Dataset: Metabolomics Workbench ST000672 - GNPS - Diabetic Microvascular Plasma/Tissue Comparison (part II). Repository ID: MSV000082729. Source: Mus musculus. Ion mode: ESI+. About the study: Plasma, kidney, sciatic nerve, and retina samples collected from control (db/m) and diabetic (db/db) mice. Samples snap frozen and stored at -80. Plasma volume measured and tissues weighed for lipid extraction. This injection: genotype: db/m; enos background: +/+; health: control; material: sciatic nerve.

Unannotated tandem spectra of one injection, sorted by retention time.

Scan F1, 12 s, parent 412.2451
VS, >60%: 100.108. S, 25-60%: 88.108, 325.268. M, 5-25%: 83.082, 325.174, 395.241, 395.373.

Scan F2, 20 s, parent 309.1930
VS, >60%: 188.997, 292.109. S, 25-60%: 128.980, 267.138. M, 5-25%: 84.077, 98.972, 127.082, 189.033, 226.106, 226.147, 235.086, 249.087, 274.117, 291.129.

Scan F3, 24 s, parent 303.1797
VS, >60%: 138.937, 221.056. S, 25-60%: 136.942, 220.945, 220.970, 221.116, 243.037, 243.070, 258.933, 268.204, 286.147. M, 5-25%: 59.063, 88.113, 285.157.

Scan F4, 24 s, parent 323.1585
VS, >60%: 262.980. M, 5-25%: 104.993, 123.118, 212.121, 241.072, 241.096, 250.174, 306.235.

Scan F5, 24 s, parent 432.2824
VS, >60%: 387.178, 415.250. S, 25-60%: 105.069, 372.098, 415.227. M, 5-25%: 121.064, 177.120, 267.121, 267.135, 329.159, 350.074, 350.182, 391.203, 415.264.

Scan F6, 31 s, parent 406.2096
VS, >60%: 389.187. S, 25-60%: 406.213. M, 5-25%: 105.071, 106.075, 121.066, 122.070, 269.129. W, <5%: 268.127, 388.186.

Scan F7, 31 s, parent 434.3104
VS, >60%: 434.313. M, 5-25%: 59.064, 417.217. W, <5%: 105.071, 119.085, 120.091, 121.094, 135.080, 136.084, 283.146, 374.250, 376.264, 388.183, 389.188.

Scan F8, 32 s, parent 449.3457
VS, >60%: 449.349. M, 5-25%: 74.098, 376.260. W, <5%: 292.205, 432.206.

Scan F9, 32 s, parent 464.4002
VS, >60%: 88.114. S, 25-60%: 89.117. M, 5-25%: 377.261.

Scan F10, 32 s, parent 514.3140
VS, >60%: 514.315. M, 5-25%: 100.114, 119.085, 415.211. W, <5%: 83.088, 135.081, 139.122, 281.138, 512.684.

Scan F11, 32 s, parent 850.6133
VS, >60%: 475.365. M, 5-25%: 376.258, 850.615.

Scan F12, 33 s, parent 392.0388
VS, >60%: 149.024, 376.257. S, 25-60%: 150.026, 374.244. M, 5-25%: 85.030, 135.118, 167.037, 271.938, 272.129, 279.161, 288.860, 292.197, 375.239, 375.251.

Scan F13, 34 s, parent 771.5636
VS, >60%: 377.262, 378.265. S, 25-60%: 376.259, 379.267, 394.288, 395.291. M, 5-25%: 393.286, 396.295, 754.521.

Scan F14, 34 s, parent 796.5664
VS, >60%: 409.161, 410.165, 421.316. S, 25-60%: 376.259. M, 5-25%: 796.566.

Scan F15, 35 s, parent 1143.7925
VS, >60%: 393.285, 768.534. S, 25-60%: 376.258, 751.506, 1143.785.

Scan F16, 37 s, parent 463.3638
VS, >60%: 88.114, 463.364. M, 5-25%: 376.260.

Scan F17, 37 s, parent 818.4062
VS, >60%: 415.211. S, 25-60%: 387.180, 432.239, 818.408. M, 5-25%: 119.086, 281.141, 404.204.

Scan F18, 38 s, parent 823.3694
VS, >60%: 437.193. S, 25-60%: 409.161, 823.361.

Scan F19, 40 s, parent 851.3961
VS, >60%: 437.192. S, 25-60%: 476.365, 851.398. M, 5-25%: 475.364.

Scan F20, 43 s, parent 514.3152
VS, >60%: 514.314. M, 5-25%: 100.113, 119.086, 415.211. W, <5%: 83.087, 135.080, 281.140.

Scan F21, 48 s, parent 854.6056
VS, >60%: 463.366, 479.361. M, 5-25%: 854.616.

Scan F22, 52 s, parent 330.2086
VS, >60%: 91.056, 149.024, 313.143. S, 25-60%: 205.086. M, 5-25%: 239.068. W, <5%: 88.113, 98.986.

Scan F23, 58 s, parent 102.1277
VS, >60%: 102.129. S, 25-60%: 60.048, 60.084.

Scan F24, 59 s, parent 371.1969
VS, >60%: 268.263. S, 25-60%: 59.063, 371.198. M, 5-25%: 85.029, 102.129, 129.057, 268.296, 308.920, 312.218.

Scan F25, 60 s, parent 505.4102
VS, >60%: 505.407. S, 25-60%: 365.150. M, 5-25%: 88.111, 105.073, 445.198, 447.330. W, <5%: 88.116.

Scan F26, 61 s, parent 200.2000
VS, >60%: 98.976. S, 25-60%: 200.200. M, 5-25%: 54.987, 140.003, 159.033. W, <5%: 71.954.

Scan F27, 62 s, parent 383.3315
VS, >60%: 383.333. M, 5-25%: 301.142. W, <5%: 59.065, 88.111, 102.130, 130.937, 141.098, 215.026, 239.173, 253.275, 262.902, 278.972, 322.987, 365.136.

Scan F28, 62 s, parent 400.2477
VS, >60%: 88.113. S, 25-60%: 400.246. M, 5-25%: 88.080, 252.274, 264.266, 271.153, 339.968, 364.286, 382.292, 383.283. W, <5%: 300.171, 352.280.

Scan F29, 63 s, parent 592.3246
VS, >60%: 88.113. S, 25-60%: 417.186, 476.267, 493.215, 532.260. M, 5-25%: 100.116, 429.171.

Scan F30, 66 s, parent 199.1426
VS, >60%: 199.143. S, 25-60%: 98.975. M, 5-25%: 69.079, 74.026, 98.961, 99.014, 144.954, 157.093, 157.970, 157.976, 158.022. W, <5%: 57.934, 157.062, 181.118.

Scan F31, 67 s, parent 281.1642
VS, >60%: 150.027, 151.028. S, 25-60%: 149.022, 281.166. M, 5-25%: 57.073, 98.977, 121.029, 122.033, 123.034, 127.085, 206.088, 207.092. W, <5%: 160.995, 239.154.

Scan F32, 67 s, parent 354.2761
VS, >60%: 88.113, 354.275. M, 5-25%: 207.109. W, <5%: 253.156, 337.231.

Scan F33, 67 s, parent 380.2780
VS, >60%: 102.129. M, 5-25%: 380.281. W, <5%: 195.122.

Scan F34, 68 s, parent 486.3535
VS, >60%: 486.358. S, 25-60%: 88.114. M, 5-25%: 100.113, 399.247, 469.190. W, <5%: 100.127.

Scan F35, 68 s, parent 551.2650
VS, >60%: 551.265. M, 5-25%: 59.063, 273.259, 413.325, 491.233, 534.258. W, <5%: 119.049, 119.084, 265.099, 272.264, 430.169, 430.189, 490.952, 534.278.

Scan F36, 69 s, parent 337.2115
VS, >60%: 59.064. M, 5-25%: 216.950, 254.149, 279.086, 319.262.

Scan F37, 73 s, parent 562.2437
VS, >60%: 457.198, 562.242. S, 25-60%: 475.213. M, 5-25%: 321.201, 532.234. W, <5%: 88.114.

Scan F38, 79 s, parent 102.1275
VS, >60%: 60.048, 102.129. S, 25-60%: 60.084.

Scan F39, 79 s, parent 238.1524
VS, >60%: 88.113, 196.145. S, 25-60%: 84.084, 112.050, 179.081, 182.197, 221.149. M, 5-25%: 127.053, 137.033, 154.095, 154.102, 155.079, 193.157, 196.115.

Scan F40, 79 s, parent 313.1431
VS, >60%: 91.056, 149.023. S, 25-60%: 205.088. M, 5-25%: 59.066, 65.042, 121.031, 239.073, 296.215.

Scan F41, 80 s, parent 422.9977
VS, >60%: 282.275, 296.151, 300.970. S, 25-60%: 88.113, 214.989.

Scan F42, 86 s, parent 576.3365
VS, >60%: 88.113, 455.186, 496.421. S, 25-60%: 479.386, 516.243. M, 5-25%: 455.220, 459.255, 462.993, 479.192, 479.427, 515.138, 518.321, 518.339, 559.362.

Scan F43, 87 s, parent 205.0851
VS, >60%: 84.998, 118.088, 145.049. S, 25-60%: 119.081, 127.958, 148.110, 169.964. M, 5-25%: 103.005, 103.014, 141.061, 145.017, 188.094, 188.134. W, <5%: 56.967.

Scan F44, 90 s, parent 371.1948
VS, >60%: 59.062, 353.304. S, 25-60%: 88.113, 100.110, 133.092, 227.132, 228.144, 354.329, 371.200. M, 5-25%: 100.125, 228.123, 371.189.

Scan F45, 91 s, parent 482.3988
VS, >60%: 310.311, 482.393. S, 25-60%: 339.287, 341.269, 341.303. M, 5-25%: 133.086, 283.176, 313.268, 340.304, 424.348, 464.317, 464.329, 465.294, 465.338.

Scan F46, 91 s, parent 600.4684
VS, >60%: 600.472. M, 5-25%: 177.110, 415.247, 415.265, 459.241, 518.324, 540.303, 583.437. W, <5%: 133.087, 437.200, 505.155, 516.301, 539.194, 582.301.

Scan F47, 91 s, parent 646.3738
VS, >60%: 646.375. M, 5-25%: 119.086, 230.100, 455.346, 547.264, 602.445, 611.410. W, <5%: 100.112, 279.112, 279.126, 460.280, 542.271, 610.430, 629.284.

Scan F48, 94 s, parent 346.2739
VS, >60%: 329.006, 346.276. S, 25-60%: 98.985. M, 5-25%: 174.991, 176.986, 251.001, 253.001, 329.087, 329.256. W, <5%: 328.290.

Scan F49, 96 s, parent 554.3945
VS, >60%: 496.340. M, 5-25%: 184.073, 478.329, 554.391.

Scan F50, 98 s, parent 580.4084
VS, >60%: 522.354. S, 25-60%: 184.073. M, 5-25%: 580.406. W, <5%: 504.346.

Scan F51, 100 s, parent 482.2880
VS, >60%: 341.295. M, 5-25%: 339.290, 340.293.

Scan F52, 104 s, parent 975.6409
VS, >60%: 496.339. S, 25-60%: 975.637. M, 5-25%: 522.355.

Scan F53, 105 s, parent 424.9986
VS, >60%: 85.027, 239.145, 407.337, 408.351. S, 25-60%: 60.084, 133.088, 407.281. M, 5-25%: 59.062, 85.035, 86.034.

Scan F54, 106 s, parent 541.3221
VS, >60%: 541.328. M, 5-25%: 104.108, 504.344. W, <5%: 143.151, 184.073, 441.214, 445.206, 445.231, 454.300, 457.212, 496.377, 504.260, 511.796, 523.353.

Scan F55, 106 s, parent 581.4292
VS, >60%: 523.359. M, 5-25%: 184.073, 457.201, 505.349, 522.356. W, <5%: 518.252.

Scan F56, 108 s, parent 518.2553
VS, >60%: 457.203, 459.249, 518.259. M, 5-25%: 104.110, 313.273. W, <5%: 192.957, 321.210, 475.216.

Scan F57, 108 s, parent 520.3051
VS, >60%: 520.310. S, 25-60%: 457.203. M, 5-25%: 184.075, 357.667, 459.216, 475.207, 489.777, 498.783, 504.346. W, <5%: 192.957, 321.212, 339.292, 461.264, 475.228.

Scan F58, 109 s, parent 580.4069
VS, >60%: 522.356. M, 5-25%: 184.073, 504.345, 580.408.

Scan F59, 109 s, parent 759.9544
VS, >60%: 522.356. S, 25-60%: 759.957. M, 5-25%: 184.073, 457.204, 504.351, 523.361. W, <5%: 480.325, 580.201.

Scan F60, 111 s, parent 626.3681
VS, >60%: 542.323, 626.364. M, 5-25%: 276.063, 544.341, 572.332, 590.340, 608.347. W, <5%: 220.034, 464.314, 485.267.

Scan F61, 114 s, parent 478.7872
VS, >60%: 88.114. S, 25-60%: 434.263. M, 5-25%: 102.130, 136.934, 266.282, 457.202, 458.211. W, <5%: 319.197.

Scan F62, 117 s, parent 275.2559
VS, >60%: 154.980, 256.968. S, 25-60%: 113.951, 215.047, 275.252. M, 5-25%: 59.065, 88.112, 98.980, 107.072, 118.922, 131.964, 174.005, 174.019, 214.958.

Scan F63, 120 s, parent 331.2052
VS, >60%: 91.055, 98.986, 149.021, 206.090, 314.154. S, 25-60%: 88.116, 150.026, 176.989, 252.997. M, 5-25%: 59.064, 205.094, 238.127, 314.197, 316.182.

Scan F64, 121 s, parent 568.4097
VS, >60%: 510.354. M, 5-25%: 184.073, 492.345, 568.409.

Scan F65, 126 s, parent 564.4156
VS, >60%: 506.359. M, 5-25%: 443.212, 465.319, 504.268, 564.413. W, <5%: 441.209, 502.256.

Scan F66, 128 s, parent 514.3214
VS, >60%: 514.328. M, 5-25%: 425.243, 454.180, 455.307. W, <5%: 72.083, 169.125, 328.203, 329.204, 411.269, 425.218, 453.197, 454.225, 454.279, 455.329.

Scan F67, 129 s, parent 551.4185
VS, >60%: 295.196, 464.313. M, 5-25%: 88.112, 292.299, 446.311, 493.351. W, <5%: 310.308.

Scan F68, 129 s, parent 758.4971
VS, >60%: 441.208, 502.260, 758.501.

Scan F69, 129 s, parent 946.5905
VS, >60%: 464.312, 946.594. S, 25-60%: 904.509. M, 5-25%: 292.302, 310.310, 446.299, 656.260, 843.471, 845.622, 861.478, 922.529. W, <5%: 459.211, 465.313.

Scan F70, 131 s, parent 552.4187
VS, >60%: 295.194, 296.198. S, 25-60%: 465.316. M, 5-25%: 464.314, 494.363. W, <5%: 184.071.

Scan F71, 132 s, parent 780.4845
VS, >60%: 719.429, 780.483. S, 25-60%: 524.242. M, 5-25%: 440.183. W, <5%: 679.349, 720.532.

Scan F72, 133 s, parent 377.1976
VS, >60%: 295.195, 377.196. M, 5-25%: 256.966, 313.204, 317.189, 336.218. W, <5%: 294.183.

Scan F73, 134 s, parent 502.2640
VS, >60%: 502.270. S, 25-60%: 441.205. M, 5-25%: 441.231, 443.249, 459.245. W, <5%: 100.113, 339.282, 379.261, 379.272, 382.223.

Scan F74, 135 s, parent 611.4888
VS, >60%: 295.195, 551.433. W, <5%: 524.369.

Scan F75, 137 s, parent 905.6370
VS, >60%: 845.621. M, 5-25%: 649.404, 905.643.

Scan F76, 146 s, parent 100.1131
VS, >60%: 55.057, 83.087, 100.114. W, <5%: 53.042.

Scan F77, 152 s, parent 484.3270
VS, >60%: 484.331. S, 25-60%: 343.311. M, 5-25%: 341.310, 342.312, 466.321. W, <5%: 88.114, 146.980, 155.009, 323.226, 355.204, 423.278, 449.398, 467.344, 482.800.

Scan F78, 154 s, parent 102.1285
VS, >60%: 102.129. S, 25-60%: 60.047, 60.084.

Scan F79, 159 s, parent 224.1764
VS, >60%: 224.175. M, 5-25%: 84.085, 91.058, 122.071, 123.060, 140.050, 140.122, 150.028, 164.029, 165.056, 182.086, 182.126, 206.161, 207.163.

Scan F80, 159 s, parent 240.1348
VS, >60%: 127.088, 240.137. M, 5-25%: 84.085, 85.039, 85.053, 99.049, 133.089, 149.024, 164.077, 195.124, 198.099, 223.118, 223.128, 223.170.

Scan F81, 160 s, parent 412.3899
VS, >60%: 412.388. S, 25-60%: 100.113. M, 5-25%: 59.064, 83.088, 88.115, 163.145, 313.236, 325.296, 395.251, 395.304. W, <5%: 74.095, 227.127, 311.221.

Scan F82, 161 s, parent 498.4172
VS, >60%: 498.414. S, 25-60%: 466.327. M, 5-25%: 216.061, 294.317, 312.327, 372.969, 448.318. W, <5%: 85.030, 344.933, 399.253, 481.362.

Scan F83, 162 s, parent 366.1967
VS, >60%: 279.092. S, 25-60%: 88.114. M, 5-25%: 201.048, 201.067, 223.099, 283.170, 349.292, 366.202. W, <5%: 181.059, 349.273.

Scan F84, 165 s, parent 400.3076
VS, >60%: 88.113. M, 5-25%: 85.030, 165.087, 271.152, 338.980, 339.966, 340.150, 341.271, 383.279. W, <5%: 300.180.

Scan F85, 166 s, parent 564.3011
VS, >60%: 504.275. S, 25-60%: 443.223, 564.299. M, 5-25%: 461.232. W, <5%: 161.962.

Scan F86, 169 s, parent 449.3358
VS, >60%: 449.336. S, 25-60%: 59.063. W, <5%: 240.130.

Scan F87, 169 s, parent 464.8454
VS, >60%: 292.299, 433.280. S, 25-60%: 421.000, 429.348, 433.302. W, <5%: 88.111.

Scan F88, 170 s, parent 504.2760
VS, >60%: 504.276. S, 25-60%: 443.224. W, <5%: 161.962, 461.239.

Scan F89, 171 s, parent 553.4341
VS, >60%: 466.327, 553.430. S, 25-60%: 495.359. M, 5-25%: 88.114, 294.314, 312.326. W, <5%: 448.307.

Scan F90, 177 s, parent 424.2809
VS, >60%: 424.282. S, 25-60%: 237.149, 239.150, 323.226, 407.340. M, 5-25%: 89.062, 133.088, 266.154, 308.295, 325.289, 422.265. W, <5%: 88.113, 383.244, 383.279.

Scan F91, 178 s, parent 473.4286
VS, >60%: 88.114, 473.431.
